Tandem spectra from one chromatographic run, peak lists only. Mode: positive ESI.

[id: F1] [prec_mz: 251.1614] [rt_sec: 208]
No. | m/z (Th) | RA [%]
----- | ----- | -----
1 | 95.088 | 16
2 | 107.087 | 25
3 | 117.075 | 22
4 | 140.069 | 28
5 | 141.056 | 19
6 | 153.093 | 18
7 | 157.119 | 18
8 | 165.089 | 24
9 | 191.026 | 28
10 | 195.030 | 16
11 | 195.075 | 21
12 | 210.059 | 26
13 | 223.061 | 22
14 | 223.094 | 28
15 | 233.079 | 33
16 | 233.143 | 27
17 | 235.138 | 17
18 | 251.163 | 100

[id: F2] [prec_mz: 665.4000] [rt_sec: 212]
No. | m/z (Th) | RA [%]
----- | ----- | -----
1 | 89.057 | 26
2 | 133.086 | 100
3 | 153.052 | 23
4 | 177.112 | 34
5 | 256.176 | 34
6 | 257.146 | 24
7 | 275.165 | 24
8 | 300.205 | 23
9 | 305.153 | 26
10 | 327.201 | 22
11 | 335.175 | 39
12 | 344.227 | 35
13 | 351.211 | 27
14 | 358.717 | 22
15 | 435.225 | 26
16 | 524.263 | 29
17 | 640.878 | 23
18 | 655.376 | 22

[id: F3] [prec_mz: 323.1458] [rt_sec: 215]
No. | m/z (Th) | RA [%]
----- | ----- | -----
1 | 90.992 | 9
2 | 112.081 | 7
3 | 115.074 | 7
4 | 136.116 | 10
5 | 171.123 | 9
6 | 185.126 | 8
7 | 203.147 | 8
8 | 225.156 | 9
9 | 241.114 | 7
10 | 242.226 | 8
11 | 245.122 | 9
12 | 246.153 | 8
13 | 256.903 | 8
14 | 265.151 | 8
15 | 288.044 | 8
16 | 313.668 | 11
17 | 321.175 | 7
18 | 323.146 | 100

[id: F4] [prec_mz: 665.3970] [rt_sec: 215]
No. | m/z (Th) | RA [%]
----- | ----- | -----
1 | 124.079 | 76
2 | 133.086 | 65
3 | 195.124 | 94
4 | 236.112 | 57
5 | 311.124 | 56
6 | 365.190 | 81
7 | 367.177 | 66
8 | 371.184 | 56
9 | 371.223 | 56
10 | 388.253 | 65
11 | 417.217 | 71
12 | 461.238 | 64
13 | 511.249 | 100
14 | 520.346 | 92
15 | 576.142 | 59
16 | 600.281 | 56
17 | 640.894 | 87
18 | 665.394 | 54

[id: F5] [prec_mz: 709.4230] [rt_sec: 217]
No. | m/z (Th) | RA [%]
----- | ----- | -----
1 | 121.057 | 37
2 | 153.061 | 36
3 | 177.110 | 60
4 | 181.052 | 40
5 | 216.121 | 32
6 | 256.164 | 34
7 | 305.159 | 46
8 | 315.149 | 33
9 | 344.108 | 36
10 | 353.147 | 37
11 | 391.203 | 32
12 | 395.199 | 36
13 | 423.199 | 32
14 | 466.262 | 35
15 | 482.286 | 36
16 | 506.272 | 35
17 | 581.312 | 38
18 | 709.431 | 100

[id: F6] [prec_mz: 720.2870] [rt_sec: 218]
No. | m/z (Th) | RA [%]
----- | ----- | -----
1 | 110.065 | 32
2 | 127.048 | 29
3 | 127.075 | 27
4 | 133.083 | 36
5 | 163.083 | 24
6 | 176.099 | 22
7 | 181.050 | 100
8 | 210.068 | 28
9 | 251.096 | 22
10 | 260.131 | 24
11 | 326.092 | 22
12 | 344.104 | 22
13 | 344.382 | 26
14 | 349.213 | 23
15 | 415.116 | 30
16 | 546.650 | 23
17 | 581.226 | 23
18 | 718.322 | 22

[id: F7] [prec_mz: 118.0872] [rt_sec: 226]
No. | m/z (Th) | RA [%]
----- | ----- | -----
1 | 91.053 | 16
2 | 102.241 | 3
3 | 103.515 | 11
4 | 103.624 | 6
5 | 118.088 | 100

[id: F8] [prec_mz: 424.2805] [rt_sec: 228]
No. | m/z (Th) | RA [%]
----- | ----- | -----
1 | 110.068 | 35
2 | 123.047 | 34
3 | 133.081 | 29
4 | 156.079 | 31
5 | 169.119 | 28
6 | 210.036 | 28
7 | 215.133 | 34
8 | 243.131 | 38
9 | 247.865 | 30
10 | 257.107 | 32
11 | 291.191 | 29
12 | 387.245 | 32
13 | 405.231 | 29
14 | 405.805 | 33
15 | 408.211 | 28
16 | 410.133 | 29
17 | 422.316 | 36
18 | 424.283 | 100

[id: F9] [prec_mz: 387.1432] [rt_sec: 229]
No. | m/z (Th) | RA [%]
----- | ----- | -----
1 | 93.069 | 55
2 | 99.048 | 55
3 | 145.077 | 58
4 | 161.053 | 63
5 | 167.064 | 96
6 | 207.102 | 64
7 | 223.100 | 50
8 | 231.080 | 55
9 | 237.099 | 49
10 | 262.068 | 71
11 | 279.060 | 50
12 | 304.075 | 53
13 | 309.113 | 76
14 | 320.096 | 76
15 | 351.178 | 100
16 | 351.220 | 52
17 | 355.748 | 50
18 | 369.287 | 89

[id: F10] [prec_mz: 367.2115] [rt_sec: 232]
No. | m/z (Th) | RA [%]
----- | ----- | -----
1 | 111.041 | 46
2 | 111.079 | 58
3 | 117.094 | 53
4 | 121.101 | 47
5 | 137.064 | 49
6 | 163.110 | 53
7 | 165.097 | 42
8 | 195.066 | 44
9 | 195.102 | 47
10 | 225.114 | 51
11 | 248.131 | 46
12 | 294.221 | 42
13 | 321.159 | 42
14 | 350.206 | 42
15 | 351.214 | 42
16 | 360.171 | 42
17 | 365.147 | 100
18 | 365.182 | 64

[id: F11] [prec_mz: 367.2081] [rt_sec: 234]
No. | m/z (Th) | RA [%]
----- | ----- | -----
1 | 76.943 | 100
2 | 101.060 | 86
3 | 121.042 | 64
4 | 124.081 | 66
5 | 158.125 | 62
6 | 179.109 | 69
7 | 213.118 | 94
8 | 226.121 | 62
9 | 243.134 | 65
10 | 257.193 | 66
11 | 263.270 | 61
12 | 269.154 | 68
13 | 305.207 | 71
14 | 330.112 | 61
15 | 331.175 | 58
16 | 338.209 | 75
17 | 365.134 | 61
18 | 367.209 | 72

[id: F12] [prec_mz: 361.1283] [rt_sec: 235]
No. | m/z (Th) | RA [%]
----- | ----- | -----
1 | 139.070 | 46
2 | 156.084 | 45
3 | 163.076 | 100
4 | 164.084 | 52
5 | 171.081 | 50
6 | 181.054 | 43
7 | 182.064 | 57
8 | 201.110 | 50
9 | 214.083 | 44
10 | 220.093 | 52
11 | 227.177 | 58
12 | 228.122 | 58
13 | 247.174 | 63
14 | 252.171 | 46
15 | 308.193 | 48
16 | 337.106 | 49
17 | 341.239 | 72
18 | 345.240 | 48

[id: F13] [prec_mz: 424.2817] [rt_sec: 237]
No. | m/z (Th) | RA [%]
----- | ----- | -----
1 | 101.058 | 18
2 | 110.072 | 18
3 | 116.066 | 20
4 | 118.088 | 19
5 | 121.101 | 15
6 | 131.084 | 16
7 | 133.108 | 16
8 | 139.049 | 21
9 | 210.079 | 17
10 | 213.112 | 30
11 | 217.108 | 24
12 | 224.146 | 16
13 | 231.129 | 16
14 | 273.236 | 16
15 | 380.146 | 21
16 | 387.218 | 32
17 | 422.247 | 17
18 | 424.280 | 100

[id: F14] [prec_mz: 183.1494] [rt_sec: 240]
No. | m/z (Th) | RA [%]
----- | ----- | -----
1 | 96.977 | 43
2 | 97.968 | 25
3 | 100.073 | 40
4 | 110.072 | 4
5 | 123.040 | 40
6 | 125.031 | 35
7 | 125.991 | 38
8 | 131.973 | 32
9 | 137.061 | 47
10 | 141.957 | 27
11 | 153.051 | 30
12 | 156.138 | 88
13 | 157.144 | 29
14 | 159.969 | 100
15 | 160.068 | 58
16 | 177.976 | 35
17 | 179.977 | 31
18 | 183.147 | 59

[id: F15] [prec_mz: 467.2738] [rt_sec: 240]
No. | m/z (Th) | RA [%]
----- | ----- | -----
1 | 109.067 | 42
2 | 133.085 | 68
3 | 139.050 | 67
4 | 157.084 | 43
5 | 167.095 | 42
6 | 173.128 | 40
7 | 183.109 | 45
8 | 225.107 | 44
9 | 233.152 | 43
10 | 265.141 | 42
11 | 265.186 | 41
12 | 297.164 | 41
13 | 309.209 | 42
14 | 451.274 | 63
15 | 458.256 | 43
16 | 464.246 | 43
17 | 465.257 | 48
18 | 467.274 | 100

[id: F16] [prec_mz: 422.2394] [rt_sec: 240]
No. | m/z (Th) | RA [%]
----- | ----- | -----
1 | 135.079 | 47
2 | 151.076 | 39
3 | 169.082 | 48
4 | 171.104 | 48
5 | 175.098 | 46
6 | 199.096 | 54
7 | 209.083 | 44
8 | 217.100 | 42
9 | 223.134 | 52
10 | 227.132 | 100
11 | 229.141 | 39
12 | 234.075 | 48
13 | 313.165 | 41
14 | 348.689 | 55
15 | 356.093 | 48
16 | 371.199 | 41
17 | 403.239 | 39
18 | 420.259 | 47

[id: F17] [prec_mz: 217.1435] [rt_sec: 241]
No. | m/z (Th) | RA [%]
----- | ----- | -----
1 | 95.086 | 24
2 | 101.058 | 20
3 | 107.085 | 24
4 | 109.104 | 29
5 | 121.099 | 32
6 | 135.079 | 29
7 | 135.116 | 24
8 | 153.128 | 30
9 | 155.016 | 36
10 | 155.035 | 16
11 | 184.051 | 38
12 | 193.067 | 31
13 | 199.130 | 24
14 | 200.069 | 31
15 | 201.081 | 16
16 | 208.073 | 33
17 | 217.146 | 100

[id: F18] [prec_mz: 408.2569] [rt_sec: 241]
No. | m/z (Th) | RA [%]
----- | ----- | -----
1 | 123.043 | 35
2 | 129.091 | 42
3 | 157.088 | 39
4 | 187.111 | 39
5 | 203.122 | 40
6 | 217.144 | 100
7 | 245.141 | 72
8 | 246.090 | 33
9 | 259.122 | 42
10 | 272.212 | 35
11 | 293.216 | 34
12 | 296.236 | 34
13 | 329.127 | 33
14 | 355.225 | 54
15 | 373.222 | 52
16 | 374.227 | 38
17 | 391.339 | 37
18 | 392.241 | 44

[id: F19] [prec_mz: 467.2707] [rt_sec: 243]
No. | m/z (Th) | RA [%]
----- | ----- | -----
1 | 99.083 | 39
2 | 102.070 | 47
3 | 124.081 | 40
4 | 175.180 | 53
5 | 182.123 | 40
6 | 188.105 | 38
7 | 194.113 | 44
8 | 199.124 | 39
9 | 234.112 | 42
10 | 309.150 | 56
11 | 362.231 | 39
12 | 391.741 | 40
13 | 435.250 | 86
14 | 449.322 | 40
15 | 452.253 | 42
16 | 465.255 | 77
17 | 465.307 | 43
18 | 467.277 | 100

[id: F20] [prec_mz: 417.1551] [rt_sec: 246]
No. | m/z (Th) | RA [%]
----- | ----- | -----
1 | 96.054 | 57
2 | 111.107 | 42
3 | 125.095 | 100
4 | 143.127 | 54
5 | 157.087 | 42
6 | 167.072 | 40
7 | 173.055 | 42
8 | 181.070 | 43
9 | 209.141 | 45
10 | 211.144 | 47
11 | 227.133 | 42
12 | 275.155 | 51
13 | 279.196 | 45
14 | 341.191 | 42
15 | 367.128 | 51
16 | 381.236 | 55
17 | 383.164 | 47
18 | 402.253 | 47

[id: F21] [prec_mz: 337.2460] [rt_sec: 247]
No. | m/z (Th) | RA [%]
----- | ----- | -----
1 | 96.044 | 31
2 | 101.068 | 32
3 | 114.059 | 30
4 | 126.049 | 27
5 | 165.122 | 35
6 | 203.108 | 37
7 | 205.153 | 34
8 | 209.072 | 32
9 | 211.089 | 27
10 | 216.028 | 31
11 | 219.121 | 42
12 | 234.082 | 36
13 | 245.075 | 27
14 | 264.058 | 32
15 | 276.152 | 30
16 | 291.052 | 31
17 | 320.920 | 32
18 | 337.242 | 100

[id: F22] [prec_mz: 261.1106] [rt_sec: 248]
No. | m/z (Th) | RA [%]
----- | ----- | -----
1 | 76.083 | 12
2 | 137.131 | 9
3 | 139.115 | 13
4 | 149.096 | 14
5 | 149.176 | 1
6 | 156.141 | 11
7 | 167.106 | 9
8 | 205.079 | 11
9 | 225.082 | 7
10 | 233.070 | 15
11 | 241.049 | 12
12 | 243.211 | 10
13 | 261.112 | 100

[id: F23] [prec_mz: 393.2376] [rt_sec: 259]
No. | m/z (Th) | RA [%]
----- | ----- | -----
1 | 111.042 | 38
2 | 139.049 | 64
3 | 141.065 | 37
4 | 167.039 | 36
5 | 179.072 | 38
6 | 189.111 | 36
7 | 201.127 | 37
8 | 203.130 | 47
9 | 208.834 | 37
10 | 219.174 | 41
11 | 233.173 | 43
12 | 247.127 | 36
13 | 255.186 | 53
14 | 260.128 | 37
15 | 333.204 | 37
16 | 378.292 | 44
17 | 391.203 | 37
18 | 393.240 | 100

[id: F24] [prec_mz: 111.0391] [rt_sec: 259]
No. | m/z (Th) | RA [%]
----- | ----- | -----
1 | 79.018 | 48
2 | 87.003 | 45
3 | 88.022 | 100
4 | 99.014 | 37
5 | 99.928 | 25
6 | 100.032 | 42

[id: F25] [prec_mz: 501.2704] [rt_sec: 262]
No. | m/z (Th) | RA [%]
----- | ----- | -----
1 | 89.060 | 70
2 | 137.059 | 100
3 | 149.097 | 64
4 | 166.090 | 64
5 | 179.067 | 68
6 | 190.117 | 59
7 | 223.133 | 59
8 | 234.152 | 59
9 | 235.126 | 68
10 | 236.136 | 65
11 | 238.141 | 70
12 | 257.082 | 58
13 | 274.081 | 74
14 | 312.100 | 64
15 | 429.253 | 59
16 | 447.314 | 57
17 | 467.265 | 56
18 | 483.311 | 58

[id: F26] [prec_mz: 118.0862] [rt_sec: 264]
No. | m/z (Th) | RA [%]
----- | ----- | -----
1 | 100.024 | 27
2 | 118.087 | 100

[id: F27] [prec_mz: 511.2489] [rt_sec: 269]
No. | m/z (Th) | RA [%]
----- | ----- | -----
1 | 80.054 | 21
2 | 85.066 | 22
3 | 89.060 | 32
4 | 99.044 | 24
5 | 113.060 | 21
6 | 124.085 | 25
7 | 181.097 | 20
8 | 212.070 | 24
9 | 277.184 | 21
10 | 359.369 | 23
11 | 384.200 | 24
12 | 414.493 | 22
13 | 451.499 | 26
14 | 461.181 | 24
15 | 498.497 | 25
16 | 509.231 | 22
17 | 509.299 | 28
18 | 511.251 | 100

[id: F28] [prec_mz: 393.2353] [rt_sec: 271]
No. | m/z (Th) | RA [%]
----- | ----- | -----
1 | 85.066 | 60
2 | 134.011 | 63
3 | 137.132 | 78
4 | 165.084 | 56
5 | 196.056 | 57
6 | 224.817 | 49
7 | 231.138 | 45
8 | 245.131 | 50
9 | 248.150 | 52
10 | 264.210 | 54
11 | 292.026 | 47
12 | 300.208 | 57
13 | 310.165 | 49
14 | 323.218 | 45
15 | 331.237 | 53
16 | 353.249 | 58
17 | 391.246 | 46
18 | 393.231 | 100

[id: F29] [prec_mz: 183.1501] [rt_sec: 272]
No. | m/z (Th) | RA [%]
----- | ----- | -----
1 | 115.981 | 28
2 | 125.073 | 36
3 | 127.114 | 40
4 | 151.064 | 39
5 | 156.140 | 88
6 | 159.970 | 38
7 | 161.078 | 40
8 | 166.113 | 33
9 | 177.978 | 45
10 | 183.149 | 100

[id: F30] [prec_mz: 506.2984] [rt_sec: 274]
No. | m/z (Th) | RA [%]
----- | ----- | -----
1 | 99.083 | 59
2 | 161.020 | 48
3 | 177.111 | 61
4 | 227.127 | 100
5 | 231.126 | 48
6 | 243.159 | 69
7 | 245.137 | 58
8 | 259.164 | 48
9 | 274.098 | 45
10 | 283.155 | 56
11 | 291.245 | 57
12 | 294.347 | 47
13 | 301.171 | 46
14 | 303.150 | 57
15 | 453.254 | 83
16 | 471.277 | 49
17 | 471.311 | 53
18 | 473.273 | 53

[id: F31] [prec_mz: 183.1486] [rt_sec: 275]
No. | m/z (Th) | RA [%]
----- | ----- | -----
1 | 93.069 | 43
2 | 97.064 | 40
3 | 97.963 | 35
4 | 124.086 | 42
5 | 137.094 | 25
6 | 141.087 | 36
7 | 143.999 | 42
8 | 147.076 | 28
9 | 147.993 | 37
10 | 152.052 | 24
11 | 156.135 | 46
12 | 156.153 | 31
13 | 157.144 | 50
14 | 159.969 | 48
15 | 164.079 | 36
16 | 165.092 | 36
17 | 167.152 | 46
18 | 183.151 | 100

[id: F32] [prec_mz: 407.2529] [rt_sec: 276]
No. | m/z (Th) | RA [%]
----- | ----- | -----
1 | 101.059 | 13
2 | 121.038 | 11
3 | 137.064 | 14
4 | 139.050 | 29
5 | 141.129 | 26
6 | 171.104 | 12
7 | 215.120 | 15
8 | 221.112 | 11
9 | 223.201 | 11
10 | 245.143 | 15
11 | 247.030 | 12
12 | 277.181 | 13
13 | 347.044 | 13
14 | 348.249 | 12
15 | 369.232 | 18
16 | 387.244 | 22
17 | 389.234 | 27
18 | 407.255 | 100

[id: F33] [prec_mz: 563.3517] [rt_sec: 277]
No. | m/z (Th) | RA [%]
----- | ----- | -----
1 | 83.050 | 35
2 | 87.044 | 35
3 | 102.068 | 32
4 | 124.081 | 35
5 | 125.839 | 32
6 | 157.092 | 37
7 | 161.066 | 79
8 | 165.110 | 35
9 | 176.974 | 32
10 | 205.124 | 32
11 | 221.106 | 40
12 | 267.156 | 31
13 | 307.147 | 37
14 | 325.181 | 48
15 | 364.216 | 34
16 | 463.254 | 32
17 | 561.343 | 50
18 | 563.355 | 100

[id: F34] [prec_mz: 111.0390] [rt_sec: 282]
No. | m/z (Th) | RA [%]
----- | ----- | -----
1 | 87.004 | 71
2 | 88.024 | 73
3 | 99.017 | 75
4 | 102.034 | 100
5 | 102.956 | 60

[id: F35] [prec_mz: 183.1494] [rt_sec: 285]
No. | m/z (Th) | RA [%]
----- | ----- | -----
1 | 113.970 | 54
2 | 141.089 | 41
3 | 147.086 | 58
4 | 156.138 | 100
5 | 170.100 | 42
6 | 172.071 | 48
7 | 183.146 | 32

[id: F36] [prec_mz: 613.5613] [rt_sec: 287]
No. | m/z (Th) | RA [%]
----- | ----- | -----
1 | 99.078 | 24
2 | 133.087 | 24
3 | 137.129 | 38
4 | 140.069 | 25
5 | 143.132 | 26
6 | 165.813 | 23
7 | 171.118 | 24
8 | 201.059 | 25
9 | 207.135 | 25
10 | 240.232 | 82
11 | 241.234 | 24
12 | 265.148 | 28
13 | 278.174 | 26
14 | 305.099 | 24
15 | 307.273 | 27
16 | 343.295 | 100
17 | 598.301 | 22
18 | 610.254 | 23

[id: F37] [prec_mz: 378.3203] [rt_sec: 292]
No. | m/z (Th) | RA [%]
----- | ----- | -----
1 | 114.091 | 14
2 | 117.058 | 14
3 | 147.112 | 12
4 | 233.149 | 14
5 | 239.118 | 15
6 | 242.248 | 12
7 | 267.165 | 15
8 | 279.239 | 14
9 | 286.275 | 20
10 | 290.272 | 13
11 | 314.225 | 15
12 | 337.146 | 16
13 | 341.219 | 13
14 | 357.145 | 12
15 | 361.202 | 16
16 | 361.274 | 12
17 | 363.317 | 13
18 | 378.319 | 100

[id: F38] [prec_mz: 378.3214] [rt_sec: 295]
No. | m/z (Th) | RA [%]
----- | ----- | -----
1 | 109.104 | 22
2 | 121.097 | 22
3 | 143.106 | 22
4 | 176.134 | 29
5 | 205.201 | 29
6 | 210.232 | 28
7 | 237.164 | 23
8 | 240.102 | 26
9 | 243.248 | 24
10 | 261.184 | 26
11 | 315.209 | 24
12 | 317.176 | 26
13 | 334.945 | 21
14 | 335.276 | 23
15 | 347.140 | 26
16 | 356.882 | 23
17 | 360.307 | 27
18 | 378.319 | 100

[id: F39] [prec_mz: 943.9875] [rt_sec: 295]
No. | m/z (Th) | RA [%]
----- | ----- | -----
1 | 161.058 | 37
2 | 208.067 | 33
3 | 231.053 | 39
4 | 279.107 | 46
5 | 286.158 | 33
6 | 307.279 | 40
7 | 328.136 | 33
8 | 343.328 | 34
9 | 500.955 | 38
10 | 522.153 | 38
11 | 529.355 | 36
12 | 535.258 | 41
13 | 588.220 | 37
14 | 635.230 | 33
15 | 662.129 | 35
16 | 793.323 | 42
17 | 881.421 | 34
18 | 943.997 | 100

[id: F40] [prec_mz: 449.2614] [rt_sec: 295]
No. | m/z (Th) | RA [%]
----- | ----- | -----
1 | 82.024 | 46
2 | 125.098 | 48
3 | 189.132 | 45
4 | 199.169 | 43
5 | 222.157 | 44
6 | 223.094 | 43
7 | 227.951 | 64
8 | 243.165 | 43
9 | 245.143 | 44
10 | 247.202 | 55
11 | 250.186 | 50
12 | 300.294 | 47
13 | 320.162 | 46
14 | 332.990 | 50
15 | 344.311 | 100
16 | 430.213 | 54
17 | 447.255 | 45
18 | 449.267 | 83

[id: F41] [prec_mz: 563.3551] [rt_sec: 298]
No. | m/z (Th) | RA [%]
----- | ----- | -----
1 | 89.063 | 38
2 | 103.071 | 34
3 | 124.079 | 34
4 | 133.087 | 40
5 | 173.134 | 35
6 | 177.117 | 40
7 | 180.931 | 41
8 | 273.102 | 37
9 | 279.160 | 38
10 | 294.245 | 38
11 | 316.286 | 38
12 | 489.277 | 52
13 | 498.324 | 38
14 | 501.458 | 40
15 | 524.828 | 37
16 | 545.366 | 40
17 | 561.342 | 88
18 | 563.355 | 100

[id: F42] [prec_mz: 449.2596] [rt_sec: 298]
No. | m/z (Th) | RA [%]
----- | ----- | -----
1 | 81.071 | 70
2 | 125.100 | 70
3 | 133.065 | 61
4 | 171.087 | 64
5 | 177.164 | 68
6 | 192.146 | 75
7 | 201.079 | 67
8 | 210.134 | 70
9 | 213.162 | 96
10 | 245.142 | 64
11 | 246.137 | 68
12 | 267.162 | 62
13 | 279.166 | 100
14 | 300.287 | 77
15 | 301.293 | 77
16 | 314.112 | 68
17 | 402.225 | 76
18 | 430.275 | 70

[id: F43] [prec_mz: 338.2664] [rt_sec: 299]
No. | m/z (Th) | RA [%]
----- | ----- | -----
1 | 98.989 | 29
2 | 119.064 | 25
3 | 125.091 | 31
4 | 127.113 | 47
5 | 163.100 | 32
6 | 171.118 | 50
7 | 185.876 | 33
8 | 206.085 | 27
9 | 221.109 | 25
10 | 245.115 | 33
11 | 260.160 | 35
12 | 291.181 | 29
13 | 291.235 | 36
14 | 296.110 | 32
15 | 320.963 | 37
16 | 321.227 | 28
17 | 336.223 | 34
18 | 338.270 | 100

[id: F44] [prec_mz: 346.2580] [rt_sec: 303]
No. | m/z (Th) | RA [%]
----- | ----- | -----
1 | 93.070 | 35
2 | 111.123 | 33
3 | 119.084 | 37
4 | 121.103 | 39
5 | 129.096 | 32
6 | 148.088 | 35
7 | 163.075 | 47
8 | 164.074 | 34
9 | 226.223 | 35
10 | 247.202 | 32
11 | 252.124 | 32
12 | 254.246 | 34
13 | 257.155 | 34
14 | 293.215 | 32
15 | 294.227 | 44
16 | 306.931 | 34
17 | 311.217 | 100
18 | 341.155 | 43

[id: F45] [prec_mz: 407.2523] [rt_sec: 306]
No. | m/z (Th) | RA [%]
----- | ----- | -----
1 | 93.046 | 50
2 | 95.082 | 64
3 | 101.056 | 68
4 | 121.038 | 85
5 | 135.123 | 62
6 | 139.073 | 54
7 | 189.115 | 63
8 | 199.079 | 58
9 | 201.149 | 58
10 | 236.157 | 49
11 | 244.089 | 50
12 | 265.031 | 62
13 | 346.255 | 61
14 | 371.303 | 67
15 | 390.275 | 75
16 | 391.265 | 77
17 | 405.249 | 54
18 | 407.256 | 100

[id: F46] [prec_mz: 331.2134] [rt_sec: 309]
No. | m/z (Th) | RA [%]
----- | ----- | -----
1 | 98.983 | 51
2 | 121.105 | 63
3 | 127.113 | 39
4 | 149.058 | 100
5 | 151.110 | 44
6 | 153.096 | 60
7 | 162.129 | 46
8 | 163.149 | 36
9 | 167.067 | 34
10 | 170.092 | 63
11 | 174.991 | 36
12 | 176.987 | 40
13 | 196.103 | 41
14 | 243.208 | 46
15 | 249.087 | 36
16 | 273.226 | 40
17 | 300.160 | 44
18 | 329.153 | 35

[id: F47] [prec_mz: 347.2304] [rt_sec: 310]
No. | m/z (Th) | RA [%]
----- | ----- | -----
1 | 88.984 | 53
2 | 99.046 | 48
3 | 163.077 | 46
4 | 179.112 | 46
5 | 191.009 | 51
6 | 203.153 | 47
7 | 206.113 | 46
8 | 211.129 | 48
9 | 215.129 | 47
10 | 217.142 | 43
11 | 232.281 | 47
12 | 247.208 | 45
13 | 285.184 | 53
14 | 287.193 | 45
15 | 307.203 | 41
16 | 327.193 | 42
17 | 345.191 | 74
18 | 347.227 | 100

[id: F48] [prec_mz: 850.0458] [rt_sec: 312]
No. | m/z (Th) | RA [%]
----- | ----- | -----
1 | 159.064 | 44
2 | 165.097 | 46
3 | 187.152 | 35
4 | 217.157 | 34
5 | 257.930 | 39
6 | 286.266 | 34
7 | 301.219 | 47
8 | 322.147 | 37
9 | 357.945 | 36
10 | 388.000 | 36
11 | 558.961 | 49
12 | 611.256 | 34
13 | 659.125 | 37
14 | 676.013 | 40
15 | 685.936 | 40
16 | 705.409 | 40
17 | 807.993 | 100
18 | 850.054 | 54

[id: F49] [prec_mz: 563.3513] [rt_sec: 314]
No. | m/z (Th) | RA [%]
----- | ----- | -----
1 | 84.095 | 50
2 | 125.102 | 38
3 | 151.829 | 37
4 | 171.141 | 43
5 | 249.147 | 41
6 | 283.130 | 37
7 | 345.195 | 36
8 | 350.202 | 41
9 | 355.213 | 36
10 | 361.161 | 39
11 | 369.310 | 43
12 | 382.747 | 36
13 | 410.190 | 39
14 | 481.281 | 39
15 | 527.294 | 37
16 | 560.353 | 41
17 | 561.336 | 40
18 | 563.356 | 100

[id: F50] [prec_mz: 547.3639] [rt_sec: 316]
No. | m/z (Th) | RA [%]
----- | ----- | -----
1 | 93.066 | 31
2 | 95.086 | 32
3 | 161.096 | 33
4 | 168.089 | 30
5 | 173.130 | 37
6 | 187.076 | 32
7 | 190.951 | 31
8 | 197.121 | 30
9 | 205.193 | 37
10 | 283.759 | 31
11 | 285.150 | 29
12 | 305.098 | 34
13 | 314.288 | 34
14 | 424.239 | 37
15 | 512.329 | 32
16 | 527.366 | 35
17 | 545.299 | 31
18 | 547.363 | 100

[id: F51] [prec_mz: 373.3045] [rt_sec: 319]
No. | m/z (Th) | RA [%]
----- | ----- | -----
1 | 95.088 | 17
2 | 97.069 | 14
3 | 97.103 | 19
4 | 135.120 | 14
5 | 185.118 | 16
6 | 254.248 | 100
7 | 255.247 | 19
8 | 268.275 | 13
9 | 269.157 | 16
10 | 287.111 | 13
11 | 297.209 | 14
12 | 312.838 | 17
13 | 317.086 | 14
14 | 323.261 | 16
15 | 347.092 | 14
16 | 351.263 | 13
17 | 371.332 | 25
18 | 373.302 | 54

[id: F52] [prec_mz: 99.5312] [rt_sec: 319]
No. | m/z (Th) | RA [%]
----- | ----- | -----
1 | 88.521 | 28
2 | 90.528 | 28
3 | 91.526 | 26
4 | 95.602 | 3
5 | 97.028 | 33
6 | 99.533 | 100

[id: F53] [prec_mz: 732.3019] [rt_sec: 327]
No. | m/z (Th) | RA [%]
----- | ----- | -----
1 | 133.083 | 27
2 | 137.063 | 42
3 | 165.127 | 26
4 | 171.104 | 30
5 | 174.074 | 25
6 | 175.148 | 30
7 | 177.054 | 100
8 | 177.161 | 26
9 | 181.046 | 29
10 | 199.130 | 27
11 | 275.158 | 26
12 | 325.142 | 26
13 | 355.171 | 27
14 | 431.483 | 30
15 | 475.255 | 26
16 | 561.346 | 26
17 | 683.672 | 30
18 | 732.302 | 25

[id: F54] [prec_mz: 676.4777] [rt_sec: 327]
No. | m/z (Th) | RA [%]
----- | ----- | -----
1 | 121.101 | 47
2 | 210.137 | 47
3 | 227.133 | 70
4 | 248.168 | 50
5 | 261.222 | 58
6 | 319.156 | 45
7 | 327.161 | 45
8 | 340.279 | 40
9 | 367.181 | 40
10 | 367.207 | 42
11 | 415.233 | 41
12 | 438.195 | 40
13 | 445.293 | 39
14 | 450.789 | 43
15 | 471.323 | 40
16 | 484.316 | 41
17 | 657.420 | 66
18 | 674.505 | 100

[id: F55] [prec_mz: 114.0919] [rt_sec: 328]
No. | m/z (Th) | RA [%]
----- | ----- | -----
1 | 91.543 | 21
2 | 114.091 | 100

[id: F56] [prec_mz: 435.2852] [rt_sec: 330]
No. | m/z (Th) | RA [%]
----- | ----- | -----
1 | 119.086 | 69
2 | 121.038 | 56
3 | 133.083 | 64
4 | 135.095 | 75
5 | 155.141 | 82
6 | 189.107 | 68
7 | 230.165 | 61
8 | 231.207 | 61
9 | 273.180 | 51
10 | 282.154 | 65
11 | 292.148 | 57
12 | 299.207 | 56
13 | 305.216 | 54
14 | 359.135 | 58
15 | 373.094 | 57
16 | 417.278 | 100
17 | 419.299 | 61
18 | 433.271 | 55

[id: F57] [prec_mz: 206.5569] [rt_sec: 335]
No. | m/z (Th) | RA [%]
----- | ----- | -----
1 | 105.034 | 72
2 | 109.100 | 27
3 | 136.053 | 41
4 | 150.985 | 24
5 | 160.990 | 25
6 | 169.046 | 27
7 | 178.997 | 25
8 | 183.098 | 36
9 | 183.135 | 40
10 | 188.108 | 37
11 | 194.997 | 12
12 | 195.050 | 46
13 | 196.053 | 34
14 | 197.011 | 100
15 | 204.051 | 44

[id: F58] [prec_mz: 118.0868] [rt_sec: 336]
No. | m/z (Th) | RA [%]
----- | ----- | -----
1 | 118.034 | 16
2 | 118.087 | 100
3 | 118.265 | 9

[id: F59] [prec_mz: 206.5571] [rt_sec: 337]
No. | m/z (Th) | RA [%]
----- | ----- | -----
1 | 105.033 | 100
2 | 118.984 | 3
3 | 132.971 | 32
4 | 160.992 | 32
5 | 179.000 | 23
6 | 179.996 | 20
7 | 193.958 | 24
8 | 195.051 | 32
9 | 197.012 | 34
10 | 197.046 | 33
11 | 204.050 | 27

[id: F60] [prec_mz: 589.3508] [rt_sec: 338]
No. | m/z (Th) | RA [%]
----- | ----- | -----
1 | 99.012 | 29
2 | 120.953 | 31
3 | 141.101 | 27
4 | 191.103 | 22
5 | 236.772 | 24
6 | 262.152 | 22
7 | 285.194 | 23
8 | 289.143 | 100
9 | 303.074 | 26
10 | 306.173 | 32
11 | 307.149 | 27
12 | 336.252 | 29
13 | 359.145 | 31
14 | 360.160 | 25
15 | 457.104 | 22
16 | 459.262 | 26
17 | 537.314 | 27
18 | 571.362 | 22

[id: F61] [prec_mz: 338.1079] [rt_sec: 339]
No. | m/z (Th) | RA [%]
----- | ----- | -----
1 | 78.037 | 10
2 | 95.086 | 13
3 | 149.062 | 11
4 | 160.823 | 9
5 | 167.170 | 10
6 | 209.138 | 10
7 | 233.164 | 10
8 | 237.145 | 9
9 | 270.133 | 11
10 | 286.256 | 10
11 | 291.198 | 11
12 | 305.206 | 10
13 | 318.326 | 10
14 | 319.277 | 10
15 | 319.654 | 14
16 | 320.223 | 11
17 | 336.184 | 12
18 | 338.108 | 100

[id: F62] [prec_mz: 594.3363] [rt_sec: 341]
No. | m/z (Th) | RA [%]
----- | ----- | -----
1 | 127.053 | 10
2 | 191.070 | 13
3 | 191.120 | 9
4 | 281.239 | 9
5 | 305.213 | 10
6 | 313.271 | 9
7 | 327.057 | 9
8 | 335.229 | 13
9 | 337.106 | 100
10 | 338.110 | 23
11 | 339.244 | 15
12 | 397.272 | 10
13 | 436.217 | 9
14 | 561.396 | 9
15 | 570.516 | 9
16 | 579.870 | 9
17 | 592.364 | 11
18 | 594.330 | 13

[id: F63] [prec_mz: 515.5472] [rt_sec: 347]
No. | m/z (Th) | RA [%]
----- | ----- | -----
1 | 130.964 | 8
2 | 133.083 | 8
3 | 139.056 | 9
4 | 153.089 | 8
5 | 177.114 | 9
6 | 191.070 | 8
7 | 209.150 | 8
8 | 240.263 | 9
9 | 258.279 | 100
10 | 258.320 | 10
11 | 259.283 | 26
12 | 260.277 | 16
13 | 271.124 | 9
14 | 285.076 | 9
15 | 327.190 | 8
16 | 329.214 | 9
17 | 497.359 | 17
18 | 515.550 | 25

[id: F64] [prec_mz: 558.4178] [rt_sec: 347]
No. | m/z (Th) | RA [%]
----- | ----- | -----
1 | 121.066 | 70
2 | 187.147 | 65
3 | 191.180 | 62
4 | 223.073 | 78
5 | 245.140 | 66
6 | 250.117 | 59
7 | 303.181 | 60
8 | 305.203 | 58
9 | 313.190 | 70
10 | 333.146 | 61
11 | 369.272 | 58
12 | 403.250 | 66
13 | 421.226 | 64
14 | 430.745 | 62
15 | 540.346 | 58
16 | 543.318 | 60
17 | 556.382 | 67
18 | 558.418 | 100

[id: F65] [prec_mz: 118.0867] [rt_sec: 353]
No. | m/z (Th) | RA [%]
----- | ----- | -----
1 | 99.517 | 22
2 | 118.087 | 100

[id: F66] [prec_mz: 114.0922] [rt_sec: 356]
No. | m/z (Th) | RA [%]
----- | ----- | -----
1 | 92.017 | 6
2 | 114.093 | 100

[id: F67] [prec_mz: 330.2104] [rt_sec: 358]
No. | m/z (Th) | RA [%]
----- | ----- | -----
1 | 135.121 | 37
2 | 149.059 | 100
3 | 161.131 | 47
4 | 189.162 | 43
5 | 231.231 | 41
6 | 232.250 | 68
7 | 248.263 | 69
8 | 249.162 | 29
9 | 249.260 | 30
10 | 268.262 | 31
11 | 275.198 | 33
12 | 278.158 | 31
13 | 293.227 | 33
14 | 295.245 | 47
15 | 302.206 | 37
16 | 308.211 | 38
17 | 313.181 | 66
18 | 313.250 | 44

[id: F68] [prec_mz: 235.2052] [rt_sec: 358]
No. | m/z (Th) | RA [%]
----- | ----- | -----
1 | 95.082 | 61
2 | 99.083 | 100
3 | 101.090 | 16
4 | 109.100 | 63
5 | 114.100 | 34
6 | 122.103 | 70
7 | 137.131 | 61
8 | 147.035 | 79
9 | 147.124 | 53
10 | 164.130 | 7
11 | 186.965 | 7
12 | 217.204 | 58
13 | 219.133 | 75
14 | 231.035 | 7

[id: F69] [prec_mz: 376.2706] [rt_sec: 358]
No. | m/z (Th) | RA [%]
----- | ----- | -----
1 | 95.085 | 45
2 | 113.094 | 60
3 | 120.928 | 45
4 | 125.097 | 45
5 | 151.076 | 49
6 | 152.077 | 44
7 | 153.089 | 43
8 | 171.107 | 49
9 | 171.131 | 100
10 | 177.111 | 51
11 | 189.109 | 75
12 | 207.019 | 47
13 | 215.143 | 47
14 | 219.207 | 44
15 | 274.180 | 45
16 | 316.198 | 42
17 | 339.256 | 49
18 | 343.207 | 48

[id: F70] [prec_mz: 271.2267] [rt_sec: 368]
No. | m/z (Th) | RA [%]
----- | ----- | -----
1 | 95.090 | 100
2 | 105.066 | 69
3 | 127.118 | 72
4 | 136.132 | 69
5 | 160.143 | 60
6 | 169.118 | 96
7 | 175.159 | 73
8 | 179.141 | 68
9 | 183.133 | 76
10 | 186.970 | 57
11 | 197.087 | 44
12 | 217.192 | 67
13 | 234.197 | 49
14 | 236.206 | 69
15 | 237.228 | 79
16 | 255.122 | 53
17 | 255.230 | 65
18 | 266.908 | 51

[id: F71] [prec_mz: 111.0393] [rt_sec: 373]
No. | m/z (Th) | RA [%]
----- | ----- | -----
1 | 87.007 | 54
2 | 88.023 | 52
3 | 97.029 | 100
4 | 99.012 | 49
5 | 109.040 | 70
6 | 111.037 | 45

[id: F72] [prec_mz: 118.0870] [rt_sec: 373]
No. | m/z (Th) | RA [%]
----- | ----- | -----
1 | 118.085 | 100
2 | 118.105 | 18

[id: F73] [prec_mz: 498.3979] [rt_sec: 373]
No. | m/z (Th) | RA [%]
----- | ----- | -----
1 | 104.104 | 57
2 | 121.044 | 71
3 | 125.102 | 62
4 | 173.151 | 100
5 | 174.153 | 99
6 | 175.135 | 80
7 | 227.156 | 70
8 | 291.228 | 78
9 | 313.176 | 60
10 | 317.259 | 64
11 | 325.029 | 78
12 | 411.302 | 64
13 | 419.254 | 61
14 | 431.158 | 58
15 | 431.769 | 86
16 | 433.232 | 71
17 | 479.381 | 66
18 | 481.371 | 83

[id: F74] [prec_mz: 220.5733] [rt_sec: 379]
No. | m/z (Th) | RA [%]
----- | ----- | -----
1 | 90.975 | 31
2 | 105.034 | 100
3 | 106.040 | 54
4 | 127.987 | 47
5 | 161.088 | 11
6 | 178.997 | 48
7 | 197.012 | 28
8 | 202.952 | 28
9 | 209.066 | 97
10 | 215.021 | 75
11 | 216.034 | 42
12 | 218.069 | 42
13 | 219.042 | 31

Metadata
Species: Homo sapiens
MS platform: maXis
Material: skin swab, Arm
Clinical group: healthy
Treatment: personal products resumed
Method: C18 positive ESI, maXis Q-TOF
Time: week 9
Project: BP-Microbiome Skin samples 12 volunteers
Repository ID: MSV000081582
